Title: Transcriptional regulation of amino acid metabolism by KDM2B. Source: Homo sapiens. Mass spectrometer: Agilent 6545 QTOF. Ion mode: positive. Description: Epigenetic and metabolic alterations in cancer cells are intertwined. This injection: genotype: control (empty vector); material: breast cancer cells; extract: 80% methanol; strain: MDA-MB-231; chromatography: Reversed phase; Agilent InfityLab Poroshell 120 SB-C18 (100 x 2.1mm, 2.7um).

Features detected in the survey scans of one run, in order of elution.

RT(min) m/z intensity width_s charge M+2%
12.89 137.1321 1.6e5 30 - -
12.89 219.1583 1.6e5 3 - -
12.89 93.0702 1.5e5 7 - -
12.91 232.1899 3.5e5 17 - -
12.91 169.1220 2.5e5 7 - -
12.91 205.1216 1.7e5 6 - -
12.91 201.1477 1.6e5 10 - -
12.92 144.0651 1.9e5 329 - -
12.93 349.2110 1.1e6 4 1 -
12.93 105.0719 6.6e5 87 - -
12.93 113.0960 3.6e5 5 - -
12.93 330.2629 1.6e5 22 - -
12.95 223.1323 4.4e5 4 - -
12.95 302.2316 3.3e5 24 - -
12.95 191.1059 2.0e5 6 - -
12.95 316.2112 1.6e5 8 - -
12.96 195.1138 4.3e5 7 1 -
12.96 225.1840 1.8e5 8 - -
12.97 823.5136 5.4e5 4 1 -
12.97 328.2109 1.9e5 7 - -
12.98 438.2454 2.5e5 5 2 -
12.98 441.2719 2.0e5 6 - -
12.99 366.2364 3.1e5 5 2 -
12.99 679.4353 3.0e5 4 - -
12.99 151.1114 1.8e5 43 - -
12.99 859.5127 1.7e5 4 - -
12.99 461.2447 1.6e5 4 - -
13.00 229.1794 5.8e5 3 - -
13.00 215.1634 4.2e5 6 - -
13.00 247.1640 1.7e5 5 - -
13.01 434.2734 3.5e5 5 2 -
13.03 197.1643 1.0e6 7 - -
13.03 320.2058 3.3e5 6 - -
13.03 260.2210 1.9e5 19 - -
13.04 163.1113 3.0e5 3 - -
13.04 268.1533 1.5e5 6 - -
13.04 303.1795 1.5e5 4 - -
13.05 243.1945 4.8e5 6 - -
13.05 398.8775 2.4e5 15 - -
13.05 193.1581 1.8e5 7 - -
13.06 273.2525 1.5e6 6 1 -
13.06 305.2791 6.6e5 6 1 -
13.06 283.2003 3.4e5 3 - -
13.06 203.1058 2.9e5 7 - -
13.06 318.2265 1.8e5 15 - -
13.06 1154.1180 1.6e5 6 - -
13.06 275.1841 1.6e5 5 - -
13.07 265.1423 1.8e5 5 - -
13.08 219.1738 5.3e5 4 - -
13.08 257.2215 4.8e5 4 - -
13.08 270.2053 4.6e5 4 - -
13.08 251.7325 3.9e5 4 2 -
13.08 236.2004 2.3e5 4 - -
13.10 450.2692 5.7e5 3 - -
13.10 167.0222 2.5e5 7 - -
13.10 526.2563 1.6e5 4 - -
13.10 253.1788 1.6e5 26 - -
13.13 325.1998 1.8e5 10 - -
13.13 267.2672 1.8e5 27 - -
13.13 268.1035 1.7e5 6 - -
13.14 713.4507 3.5e5 3 2 -
13.15 181.0379 8.2e5 194 - -
13.15 223.6193 4.4e5 6 - -
13.15 310.1637 3.6e5 4 - -
13.15 476.3665 1.8e5 6 - -
13.15 616.4783 1.6e5 6 - -
13.17 407.3004 1.2e6 6 - -
13.17 437.3104 8.7e5 6 1 -
13.17 435.3308 7.2e5 6 - -
13.17 773.4932 6.7e5 4 1 -
13.17 1171.8198 2.9e5 3 1 -
13.17 361.2322 2.7e5 5 - -
13.17 824.5987 2.7e5 4 1 -
13.17 414.2139 2.5e5 7 - -
13.17 794.5510 2.1e5 4 - -
13.17 549.3797 1.5e5 4 - -
13.18 826.5762 1.3e6 5 1 13
13.18 291.1915 4.8e5 6 - -
13.18 125.9860 3.9e5 314 - -
13.18 476.1821 3.4e5 4 - -
13.18 460.2117 2.8e5 5 - -
13.18 447.3333 2.2e5 6 - -
13.19 475.3639 5.7e5 7 - -
13.19 315.2632 2.2e5 5 - -
13.19 131.0101 1.8e5 70 - -
13.19 503.2013 1.6e5 7 - -
13.19 93.0549 1.6e5 34 - -
13.20 271.1896 4.0e5 6 - -
13.20 230.2108 2.7e5 4 - -
13.21 706.4400 4.6e5 4 2 -
13.21 257.1740 2.6e5 6 - -
13.21 298.3099 1.5e5 8 - -
13.22 302.2315 4.0e5 7 - -
13.22 253.1787 2.0e5 4 - -
13.23 177.1269 3.7e5 6 - -
13.23 225.1477 1.7e5 12 - -
13.23 229.1791 1.5e5 13 - -
13.25 212.1830 2.8e5 8 - -
13.25 166.9846 2.7e5 10 - -
13.25 304.2109 2.4e5 7 - -
13.25 332.2039 1.5e5 6 - -
13.27 219.1587 9.6e5 4 1 -
13.27 236.1850 5.9e5 5 - -
13.27 264.2162 2.2e5 6 - -
13.28 335.0902 9.2e5 4 1 -
13.28 195.1375 5.4e5 5 1 -
13.28 134.9961 3.3e5 46 - -
13.28 213.1478 3.0e5 13 - -
13.28 230.1744 2.6e5 5 - -
13.28 235.1685 2.3e5 42 - -
13.28 227.1636 2.2e5 4 - -
13.29 309.1800 2.5e5 4 - -
13.29 167.1425 2.4e5 9 - -
13.29 234.1695 1.7e5 3 - -
13.29 442.3360 1.7e5 13 - -
13.29 149.1322 1.6e5 7 - -
13.29 318.1905 1.6e5 23 - -
13.31 248.1852 1.4e6 4 1 -
13.31 259.1894 1.3e6 5 1 -
13.31 231.1587 6.9e5 4 - -
13.31 245.1739 6.5e5 3 - -
13.31 217.1425 3.2e5 5 - -
13.31 253.1402 2.2e5 4 - -
13.31 276.2164 1.8e5 6 - -
13.31 338.1951 1.6e5 5 - -
13.31 239.1635 1.5e5 12 - -
13.33 388.2441 3.0e5 5 1 -
13.33 321.2734 1.9e5 5 - -
13.34 350.1009 1.1e6 4 1 -
13.34 228.1950 8.3e5 8 - -
13.34 320.2057 2.7e5 13 - -
13.34 372.0643 2.6e5 9 1 106
13.34 303.1793 2.1e5 4 - -
13.35 327.0073 1.1e6 8 1 92
13.35 289.2474 7.3e5 11 - -
13.35 165.1268 5.0e5 6 - -
13.35 331.0015 3.2e5 8 - -
13.35 167.0222 2.5e5 11 - -
13.35 269.2100 2.1e5 17 - -
13.35 287.2205 2.0e5 28 - -
13.35 251.1994 1.5e5 18 - -
13.36 427.2668 1.3e6 4 2 -
13.36 853.5258 5.8e5 4 1 11
13.36 841.4810 4.4e5 4 1 37
13.36 442.2060 1.7e5 4 1 -
13.36 258.0998 1.7e5 13 - -
13.38 223.0628 1.4e6 28 - -
13.38 314.3046 5.0e5 5 1 -
13.38 262.2005 2.8e5 6 - -
13.38 313.1783 2.0e5 4 - -
13.38 331.1889 1.7e5 5 - -
13.38 357.1658 1.7e5 5 - -
13.38 150.0152 1.6e5 105 - -
13.38 237.0786 1.6e5 24 - -
13.41 246.1691 2.7e5 6 - -
13.41 166.9845 2.7e5 3 - -
13.41 229.1428 2.6e5 5 - -
13.41 274.2008 1.9e5 6 - -
13.41 224.0618 1.8e5 26 - -
13.41 355.1739 1.5e5 5 - -
13.42 163.1112 3.1e5 4 - -
13.42 267.1946 2.0e5 4 - -
13.42 151.1479 1.7e5 20 - -
13.44 206.1899 2.6e5 5 - -
13.44 233.1741 1.6e5 5 - -
13.45 327.1790 1.8e5 5 - -
13.46 153.1270 6.1e5 6 1 -
13.46 188.1640 3.2e5 5 - -
13.47 167.1426 1.7e5 9 - -
13.47 378.2113 1.6e5 6 - -
13.49 242.2108 5.5e5 6 - -
13.49 258.1695 4.2e5 4 - -
13.49 240.1952 2.7e5 6 - -
13.51 463.2941 3.9e5 6 2 -
13.51 277.1789 2.7e5 5 - -
13.51 232.1897 2.6e5 15 - -
13.52 235.1318 3.0e5 3 - -
13.54 310.2005 2.4e5 6 - -
13.54 286.2007 1.7e5 8 - -
13.55 268.1532 2.3e5 5 - -
13.55 262.1795 1.7e5 6 - -
13.57 217.1215 1.5e6 8 1 -
13.57 219.1372 9.0e5 6 1 -
13.57 236.1637 6.3e5 4 - -
13.57 264.1951 2.0e5 4 - -
13.57 267.2671 1.9e5 7 - -
13.57 851.5456 1.6e5 4 1 -
13.57 113.0597 1.5e5 321 - -
13.57 423.1070 1.5e5 5 - -
13.58 183.1373 1.1e6 5 1 -
13.58 251.1269 7.3e5 4 1 -
13.58 504.2330 5.5e5 6 1 -
13.58 426.2759 4.4e5 4 2 -
13.58 137.1320 2.9e5 12 - -
13.58 532.2645 2.1e5 6 1 -
13.58 177.1271 1.5e5 19 - -
13.59 487.2071 5.9e5 6 1 6
13.61 300.3255 9.8e5 4 1 -
13.64 792.4944 9.8e5 4 2 -
13.64 528.6668 7.2e5 4 3 -
13.64 293.1736 2.6e5 6 - -
13.64 333.1657 2.3e5 4 - -
13.64 234.2056 1.9e5 3 - -
13.64 227.1273 1.7e5 4 - -
13.65 785.4897 6.4e5 4 2 -
13.65 267.1947 4.8e5 6 - -
13.65 302.2316 4.6e5 6 1 -
13.65 285.2056 4.1e5 7 - -
13.65 255.1220 3.5e5 4 - -
13.65 354.2266 3.1e5 4 - -
13.65 821.5336 2.8e5 4 1 -
13.65 328.2110 2.8e5 6 - -
13.65 523.9944 2.3e5 4 3 -
13.65 181.1583 2.3e5 6 - -
13.65 209.1168 2.2e5 4 - -
13.66 294.2264 2.6e5 4 - -
13.66 223.1687 1.6e5 54 - -
13.67 237.1114 3.0e5 7 1 -
13.67 286.2730 2.1e5 7 - -
13.67 161.0956 1.6e5 9 - -
13.67 139.1115 1.5e5 33 - -
13.68 195.1011 1.6e5 6 - -
13.71 207.1375 7.4e5 5 1 -
13.71 193.1219 4.1e5 4 - -
13.71 224.1641 1.7e5 4 - -
13.71 268.1536 1.7e5 8 - -
13.72 228.2679 4.5e5 3 - -
13.72 246.1518 2.6e5 6 - -
13.72 288.1949 2.3e5 7 - -
13.73 349.1057 3.1e5 5 1 -
13.73 239.2001 3.1e5 7 - -
13.73 770.4819 2.9e5 5 2 -
13.73 513.9921 2.0e5 6 3 -
13.73 407.3008 1.6e5 5 - -
13.74 240.1953 6.0e5 5 - -
13.74 303.2633 3.3e5 5 - -
13.77 427.2461 1.7e5 4 - -
13.77 215.1998 1.6e5 4 - -
13.78 248.1851 1.8e5 11 - -
13.79 318.2797 5.8e5 4 1 -
13.79 245.1741 3.0e5 4 - -
13.79 231.1588 3.0e5 6 - -
13.79 342.1899 2.1e5 6 - -
13.81 191.1427 1.5e6 4 1 -
13.81 312.2160 9.9e5 5 1 -
13.81 201.1266 6.6e5 5 1 -
13.81 340.2470 4.9e5 5 1 -
13.81 925.5839 4.5e5 5 1 15
13.81 362.2533 4.1e5 5 1 -
13.82 334.2221 1.5e6 4 1 -
13.82 317.1946 1.0e6 4 - -
13.82 331.2103 2.4e5 4 - -
13.82 239.1271 1.6e5 44 - -
13.84 318.2998 5.6e5 4 1 -
13.84 235.1685 2.4e5 23 - -
13.85 272.2578 7.7e5 5 1 -
13.85 197.1529 3.6e5 25 - -
13.85 209.1532 3.3e5 6 - -
13.85 534.3435 2.5e5 4 3 -
13.85 245.1932 2.0e5 15 - -
13.86 371.1826 1.8e5 5 - -
13.87 284.1850 6.1e5 5 - -
13.87 249.1476 3.8e5 5 - -
13.88 193.1218 4.1e5 6 - -
13.88 221.1166 1.7e5 8 - -
13.89 254.1745 1.4e6 5 - -
13.89 523.9941 8.4e5 4 3 -
13.89 107.0492 4.7e5 5 - -
13.89 443.1113 2.0e5 4 1 -
13.89 237.1478 1.8e5 10 - -
13.91 282.1693 5.9e5 4 - -
13.91 225.0901 5.1e5 4 - -
13.91 352.0802 3.3e5 5 1 -
13.91 537.2187 2.9e5 5 1 -
13.91 114.0913 2.5e5 35 - -
13.91 205.1215 2.3e5 6 - -
13.91 520.1923 2.3e5 5 1 -
13.92 214.2522 1.5e6 5 - -
13.93 243.1945 5.0e5 5 - -
13.93 478.2065 2.7e5 5 1 -
13.94 201.1266 4.7e5 5 - -
13.94 229.1791 3.6e5 8 - -
13.94 135.0802 3.0e5 5 - -
13.94 346.1274 1.6e5 4 - -
13.95 288.2888 8.6e5 8 - -
13.95 260.1848 7.9e5 5 1 -
13.95 151.1479 2.8e5 4 - -
13.96 287.2685 2.7e5 4 - -
13.96 161.0592 2.2e5 4 - -
13.96 127.0725 1.9e5 6 - -
13.96 283.2625 1.8e5 58 - -
13.98 235.1320 4.2e5 4 - -
13.98 338.1585 3.1e5 4 1 -
13.99 215.1638 1.7e5 4 - -
14.00 271.2258 2.3e5 10 - -
14.00 289.2361 2.1e5 8 - -
14.00 240.1952 1.5e5 6 - -
14.02 277.1999 8.6e5 4 - -
14.02 322.2576 4.2e5 4 - -
14.02 280.1873 3.4e5 4 - -
14.02 185.1643 1.7e5 7 - -
14.04 347.2682 2.6e5 4 - -
14.04 318.2265 2.3e5 11 1 -
14.04 217.1214 1.5e5 6 - -
14.05 285.2890 1.0e6 4 - -
14.05 288.2525 3.2e5 4 - -
14.05 316.2471 2.4e5 6 - -
14.06 183.1737 1.6e5 7 - -
14.07 298.2730 2.4e5 4 - -
14.08 270.2612 3.0e5 15 - -
14.11 315.1219 9.7e5 5 1 -
14.11 360.1796 6.3e5 5 1 -
14.11 186.2209 5.1e5 4 - -
14.12 177.0064 1.7e5 100 - -
14.12 271.2258 1.6e5 3 - -
14.12 153.0907 1.5e5 39 - -
14.13 130.9873 1.6e5 24 - -
14.14 294.2057 1.2e6 4 1 -
14.14 245.1740 9.7e5 4 - -
14.14 221.1166 9.3e5 4 1 -
14.14 259.1896 8.3e5 4 - -
14.14 301.2845 6.8e5 4 - -
14.14 277.1791 6.7e5 4 - -
14.14 129.1273 4.6e5 5 - -
14.14 322.2370 3.8e5 4 1 -
14.14 267.1561 2.9e5 4 - -
14.14 227.1639 2.2e5 4 - -
14.14 450.2681 2.1e5 9 1 -
14.14 181.1583 1.7e5 18 - -
14.15 533.3235 6.2e5 5 1 -
14.15 253.1793 2.9e5 6 - -
14.18 426.1322 1.1e6 5 1 -
14.18 357.3102 2.6e5 5 - -
14.18 333.2164 2.2e5 3 - -
14.18 203.1419 1.8e5 6 - -
14.19 270.3150 1.0e6 4 1 -
14.19 265.1791 7.0e5 5 1 -
14.19 191.1421 3.0e5 4 - -
14.21 111.1169 4.2e5 8 - -
14.21 346.3094 4.2e5 5 1 -
14.21 209.1533 4.1e5 6 - -
14.21 280.1873 2.3e5 6 - -
14.21 198.1849 1.7e5 6 - -
14.22 226.1799 1.5e6 5 - -
14.22 251.1269 1.3e6 4 - -
14.22 199.1689 9.0e5 4 - -
14.22 217.1791 3.5e5 8 - -
14.22 177.0540 3.2e5 4 - -
14.22 256.2629 2.6e5 5 - -
14.22 296.1845 2.3e5 6 - -
14.22 289.2477 1.6e5 4 - -
14.25 490.2788 4.0e5 5 1 -
14.25 488.3005 2.8e5 5 1 -
14.25 486.2647 1.5e5 4 1 -
14.26 318.2999 2.2e5 4 1 -
14.26 252.1709 2.2e5 4 - -
14.26 267.2672 1.9e5 16 - -
14.26 310.2002 1.6e5 6 - -
14.27 287.1398 6.8e5 6 - -
14.27 165.0914 1.5e5 41 - -
14.29 220.1455 2.7e5 4 - -
14.29 127.0387 1.8e5 12 - -
14.29 219.1735 1.7e5 56 - -
14.33 246.2058 1.9e5 18 - -
14.34 309.0912 1.8e5 4 - -
14.34 215.1819 1.7e5 24 - -
14.34 256.2261 1.5e5 5 - -
14.35 414.2831 1.7e5 6 - -
14.36 330.2634 5.3e5 15 - -
14.36 237.1841 2.1e5 14 - -
14.37 133.0791 1.3e6 66 - -
14.37 285.2056 2.6e5 8 - -
14.37 163.1325 2.1e5 68 - -
14.39 322.1642 3.6e5 4 1 -
14.39 267.1947 2.4e5 4 - -
14.40 359.2414 1.8e5 8 - -
14.41 117.1021 2.8e5 5 - -
14.42 392.2533 6.6e5 4 1 -
14.42 437.3104 2.0e5 5 1 -
14.42 321.1111 1.6e5 5 - -
14.43 409.2805 5.7e5 4 1 -
14.43 260.1848 4.9e5 7 1 -
14.43 338.2320 4.1e5 4 1 -
14.45 287.2206 3.5e5 9 - -
14.45 426.3198 2.9e5 5 1 -
14.46 288.2889 5.6e5 4 - -
14.46 213.1841 3.1e5 38 - -
14.47 302.1955 1.9e5 6 - -
14.47 111.0805 1.8e5 30 - -
14.48 225.1956 8.9e5 30 - -
14.49 185.1529 4.9e5 6 - -
14.49 202.1798 2.5e5 4 - -
14.49 167.1426 2.3e5 6 - -
14.50 254.2105 7.8e5 4 - -
14.50 317.2791 4.1e5 4 - -
14.52 231.1372 2.4e5 4 - -
14.52 229.1792 1.8e5 6 - -
14.53 506.2017 1.9e5 5 1 -
14.53 251.1269 1.8e5 4 - -
14.54 114.0912 3.0e5 48 - -
